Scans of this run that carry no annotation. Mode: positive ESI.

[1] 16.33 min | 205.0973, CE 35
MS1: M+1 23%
188.110|999

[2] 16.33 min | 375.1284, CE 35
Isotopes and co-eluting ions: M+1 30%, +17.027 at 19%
308.067|999  213.152|417  357.067|380  291.076|150
329.076|146  254.290|133  301.209|118  282.060|71
243.042|59  358.175|57  331.198|55  298.133|51
272.123|49  327.111|46  287.956|44  297.104|41
203.031|41  181.219|39  150.097|38  338.132|36
339.394|36  286.146|36

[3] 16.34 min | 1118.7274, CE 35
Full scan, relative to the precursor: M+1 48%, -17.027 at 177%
1053.879|999  802.943|505  795.265|426  1100.650|276

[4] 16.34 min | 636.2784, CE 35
618.248|999  283.213|65  499.130|49  336.210|24
354.096|17  455.276|13  257.157|13  600.334|12

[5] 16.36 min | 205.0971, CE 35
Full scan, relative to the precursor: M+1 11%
188.086|999

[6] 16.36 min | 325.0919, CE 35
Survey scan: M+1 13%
163.045|999  181.104|245  268.139|60  145.054|29
269.250|24  307.029|19

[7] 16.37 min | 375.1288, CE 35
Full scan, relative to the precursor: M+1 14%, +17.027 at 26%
357.122|999  308.200|746  213.203|517  164.070|170
256.142|117  158.997|98  147.984|91  323.947|79
201.121|77  122.130|73  205.131|72  360.339|67
360.957|65  311.211|62  119.067|54  366.152|52
178.126|52  332.100|51  274.150|44  340.421|41
173.933|39  339.155|34

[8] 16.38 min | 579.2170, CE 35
205.156|999  188.106|520  367.248|438  213.061|395
547.162|132  569.611|128  549.935|104  549.188|104
374.756|103  195.100|56  335.295|53  448.159|27
521.192|27  570.542|23  417.282|21  473.384|18
307.213|16  397.378|16  399.150|15  383.170|14
457.463|14  560.933|13

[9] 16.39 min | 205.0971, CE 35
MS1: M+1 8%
188.134|999

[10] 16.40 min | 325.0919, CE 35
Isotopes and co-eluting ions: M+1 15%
163.032|999  181.020|256  268.114|106  269.121|43
145.081|35  307.020|17

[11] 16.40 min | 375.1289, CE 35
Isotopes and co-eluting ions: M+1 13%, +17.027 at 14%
357.241|999  307.929|959  164.034|323  358.296|283
213.073|272  285.112|236  245.167|185  323.687|139
328.970|135  338.267|113  178.012|109  195.949|106
300.246|103  366.386|101  296.968|99  317.295|92
314.230|85  346.764|66  148.196|62  212.107|57
281.182|56  209.996|50

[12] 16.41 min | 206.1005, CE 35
189.068|999

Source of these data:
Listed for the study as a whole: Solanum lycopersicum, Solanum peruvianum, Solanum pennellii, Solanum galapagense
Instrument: LTQ-FT (Thermo Fisher Scientific)
Sample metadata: tissue: fruit; cultivar: LA0372; organism: Solanum peruvianum
Data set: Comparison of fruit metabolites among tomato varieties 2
